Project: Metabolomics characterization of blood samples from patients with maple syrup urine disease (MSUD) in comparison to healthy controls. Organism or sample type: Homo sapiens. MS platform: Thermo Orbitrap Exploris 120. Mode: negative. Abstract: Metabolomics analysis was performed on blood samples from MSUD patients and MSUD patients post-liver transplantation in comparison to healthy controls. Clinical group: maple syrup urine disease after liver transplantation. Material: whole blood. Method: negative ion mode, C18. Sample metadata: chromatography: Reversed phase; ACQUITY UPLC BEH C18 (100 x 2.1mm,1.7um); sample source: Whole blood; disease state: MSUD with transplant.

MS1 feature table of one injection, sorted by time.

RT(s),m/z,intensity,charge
109,379.0504,8.3e4,-
109,641.0906,7.9e4,-
109,230.9388,7.8e4,-
109,445.2445,6.9e4,-
109,531.1539,6.2e4,-
110,199.1339,4.5e5,1
110,446.2035,1.6e5,-
110,322.1079,1.1e5,-
110,213.1244,1.1e5,-
110,538.1463,1.0e5,-
110,181.1347,9.7e4,-
110,387.1849,9.1e4,-
110,202.9478,8.7e4,-
110,413.2005,8.7e4,-
110,496.2739,8.5e4,-
110,470.2037,8.2e4,-
110,550.2454,6.8e4,-
110,113.0608,6.0e4,-
110,500.2073,5.2e5,1
110,329.2335,4.2e5,1
110,580.2531,2.6e5,-
110,287.2229,1.7e5,-
110,481.1172,1.3e5,-
110,281.1393,1.0e5,-
110,310.0886,8.3e4,-
110,501.1799,8.1e4,-
110,546.2160,6.9e4,-
110,251.1288,6.6e4,-
110,213.1496,2.3e5,-
110,204.9459,1.8e5,-
110,258.1169,1.8e5,-
110,540.1617,1.1e5,-
110,236.0962,8.5e4,-
110,632.2473,7.2e4,-
110,627.3338,7.2e4,-
110,378.1018,6.8e4,-
111,253.1445,2.4e5,-
111,590.2740,1.7e5,1
111,165.0921,1.7e5,-
111,608.2845,1.2e5,-
